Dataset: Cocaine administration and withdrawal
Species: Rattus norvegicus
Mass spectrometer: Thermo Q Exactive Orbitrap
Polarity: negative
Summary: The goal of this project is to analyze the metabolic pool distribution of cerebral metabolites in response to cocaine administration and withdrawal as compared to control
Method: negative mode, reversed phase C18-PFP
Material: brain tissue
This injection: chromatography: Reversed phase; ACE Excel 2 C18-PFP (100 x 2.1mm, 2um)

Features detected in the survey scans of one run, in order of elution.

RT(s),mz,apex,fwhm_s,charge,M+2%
310,477.5,6.3e3,10,-,-
310,789.5,6.1e3,5,-,-
311,263.2,1.8e4,3,-,-
311,705.2,1.7e4,3,-,-
311,811.2,1.1e4,3,-,-
311,414.3,9.1e3,2,-,-
311,189.0,8.4e3,5,-,-
311,781.2,7.3e3,4,-,-
311,639.2,7.0e3,4,-,-
311,731.4,6.9e3,4,-,-
311,738.4,6.3e3,4,-,-
311,689.5,5.9e3,9,-,-
311,384.4,1.9e4,1,-,-
311,385.2,1.6e4,4,-,-
311,235.2,1.3e4,3,-,-
311,649.4,1.2e4,4,-,-
311,728.4,1.0e4,2,-,-
311,264.5,1.0e4,2,-,-
311,354.4,8.4e3,4,-,-
311,654.4,7.8e3,3,-,-
311,956.7,7.4e3,6,-,-
311,671.6,7.3e3,3,-,-
311,505.2,7.0e3,5,-,-
311,930.4,6.7e3,2,-,-
311,390.2,6.2e3,6,-,-
311,771.2,5.9e3,4,-,-
311,770.2,5.7e3,8,-,-
311,577.3,5.7e3,4,-,-
312,285.3,4.4e4,2,-,-
312,291.2,2.4e4,2,-,-
312,433.2,1.7e4,3,-,-
312,417.1,1.6e4,3,-,-
312,370.3,1.4e4,3,-,-
312,481.4,9.3e3,5,-,-
312,434.3,9.1e3,2,-,-
312,360.4,8.8e3,2,-,-
312,489.5,7.9e3,7,-,-
312,289.2,7.6e3,8,-,-
312,886.9,7.6e3,3,-,-
312,647.6,5.8e3,7,-,-
312,482.4,5.8e3,4,-,-
312,858.4,5.6e3,6,-,-
312,485.1,5.6e3,5,-,-
312,958.5,1.7e4,3,-,-
312,388.3,1.4e4,2,-,-
312,455.4,9.4e3,3,-,-
312,770.6,8.6e3,3,-,-
312,517.3,8.4e3,3,-,-
312,962.2,7.9e3,4,1,-
312,209.2,6.5e3,5,-,-
312,372.2,6.5e3,3,-,-
312,822.6,6.3e3,5,-,-
312,645.0,6.2e3,11,-,-
312,488.4,6.0e3,3,-,-
312,558.5,5.8e3,3,-,-
312,562.8,2.8e4,2,-,-
312,387.1,2.4e4,4,-,-
312,938.8,1.8e4,3,1,-
312,184.1,1.7e4,17,-,-
312,198.2,9.6e3,2,-,-
312,159.1,8.0e3,6,-,-
312,583.0,6.7e3,2,-,-
312,793.1,6.7e3,3,-,-
312,914.6,5.8e3,6,-,-
313,461.4,3.1e4,2,-,-
313,243.2,2.6e4,2,-,-
313,715.5,1.5e4,6,-,-
313,306.3,1.4e4,2,-,-
313,898.0,1.2e4,3,-,-
313,646.6,1.1e4,2,-,-
313,890.2,1.1e4,4,-,-
313,431.3,1.1e4,6,-,-
313,980.3,1.1e4,5,1,-
313,925.1,8.9e3,3,-,-
313,955.0,8.7e3,3,-,-
313,707.3,8.3e3,4,1,-
313,541.5,8.0e3,3,-,-
313,995.1,7.3e3,3,-,-
313,451.2,7.0e3,4,-,-
313,657.0,5.7e3,3,-,-
313,357.0,3.5e4,2,-,-
313,307.3,2.6e4,2,-,-
313,403.2,2.4e4,2,-,-
313,452.2,2.0e4,1,-,-
313,457.4,1.9e4,3,-,-
313,565.1,1.7e4,4,-,-
313,944.4,1.3e4,6,-,-
313,419.1,1.2e4,2,-,-
313,940.6,1.2e4,2,-,-
313,883.4,1.2e4,5,-,-
313,173.0,9.3e3,9,-,-
313,702.7,8.3e3,4,-,-
313,954.0,7.5e3,2,-,-
313,633.1,6.7e3,3,-,-
313,486.0,6.5e3,5,-,-
313,540.5,6.2e3,3,-,-
313,158.2,6.2e3,4,-,-
313,544.4,5.6e3,5,-,-
313,660.1,5.5e3,3,-,-
314,381.0,3.0e4,3,1,-
314,685.4,2.4e4,2,-,-
314,373.3,1.9e4,1,-,-
314,313.3,1.5e4,2,-,-
314,337.7,1.4e4,2,-,-
314,491.4,1.2e4,5,-,-
314,628.5,1.2e4,3,-,-
314,413.3,1.1e4,6,-,-
314,526.6,9.9e3,8,-,-
314,966.8,9.7e3,3,-,-
314,631.7,8.5e3,7,-,-
314,791.8,8.0e3,5,-,-
314,627.5,7.5e3,5,-,-
314,879.3,6.2e3,7,-,-
314,681.5,6.2e3,3,-,-
314,847.6,6.1e3,4,-,-
314,552.3,5.8e3,2,-,-
314,238.2,2.4e4,2,-,-
314,497.5,2.3e4,3,-,-
314,688.7,2.1e4,6,-,-
314,473.6,2.0e4,4,-,-
314,859.7,1.7e4,2,-,-
314,440.6,1.7e4,3,-,-
314,786.2,1.6e4,2,-,-
314,464.4,1.6e4,4,-,-
314,823.5,1.5e4,4,-,-
314,902.3,1.5e4,5,-,-
314,910.6,1.3e4,4,-,-
314,773.1,1.3e4,2,-,-
314,854.2,1.1e4,3,-,-
314,704.0,1.1e4,4,-,-
314,483.4,1.1e4,5,-,-
314,503.4,1.1e4,3,-,-
314,915.7,1.0e4,3,1,-
314,521.1,9.3e3,3,-,-
314,539.4,9.2e3,3,-,-
314,826.3,8.6e3,6,-,-
314,666.6,8.5e3,3,-,-
314,508.9,8.4e3,7,-,-
314,412.4,7.6e3,2,-,-
314,435.3,3.9e4,2,-,-
314,874.6,3.1e4,5,-,-
314,441.4,2.6e4,2,-,-
314,380.5,2.5e4,2,-,-
314,426.3,2.4e4,3,-,-
314,340.4,1.8e4,5,-,-
314,366.2,1.7e4,2,-,-
314,849.3,1.5e4,2,-,-
314,348.3,1.4e4,4,-,-
314,805.6,1.4e4,8,-,-
314,548.5,1.4e4,2,-,-
314,696.6,1.3e4,2,-,-
314,442.3,1.3e4,3,-,-
314,991.2,1.3e4,3,-,-
314,924.2,1.3e4,4,-,-
314,800.1,1.3e4,4,-,-
314,453.0,1.2e4,2,-,-
314,820.3,1.2e4,5,-,-
314,799.2,1.1e4,4,-,-
314,508.3,1.1e4,2,-,-
314,418.3,9.5e3,5,-,-
314,555.5,7.9e3,3,-,-
314,869.4,7.8e3,3,-,-
314,706.6,7.7e3,6,-,-
314,361.2,7.3e3,4,-,-
314,163.1,7.2e3,6,-,-
314,423.6,6.8e3,4,-,-
314,780.0,6.7e3,4,-,-
314,510.0,6.5e3,6,-,-
314,521.8,6.3e3,4,-,-
314,558.1,5.5e3,3,-,-
315,310.6,3.7e4,2,-,-
315,321.4,3.7e4,2,1,-
315,461.6,3.1e4,2,-,-
315,317.2,2.9e4,2,-,-
315,364.9,2.6e4,2,-,-
315,912.2,1.8e4,2,-,-
315,449.2,1.7e4,6,-,-
315,933.4,1.5e4,5,-,-
315,676.4,1.5e4,4,-,-
315,246.1,1.2e4,3,-,-
315,898.4,1.2e4,2,1,-
315,635.1,1.2e4,3,-,-
315,745.4,1.1e4,4,-,-
315,165.0,1.0e4,2,-,-
315,833.6,1.0e4,6,-,-
315,603.4,9.9e3,4,-,-
315,127.2,9.9e3,2,-,-
315,816.3,8.8e3,3,-,-
315,852.8,8.1e3,7,-,-
315,217.2,7.9e3,5,-,-
315,231.2,7.4e3,3,-,-
315,773.7,7.3e3,2,-,-
315,801.4,7.2e3,2,-,-
315,271.4,2.5e4,1,-,-
315,386.1,2.1e4,2,-,-
315,860.5,1.6e4,3,-,-
315,486.4,1.5e4,4,-,-
315,387.2,1.5e4,3,-,-
315,129.1,1.4e4,4,-,-
315,392.2,1.3e4,2,-,-
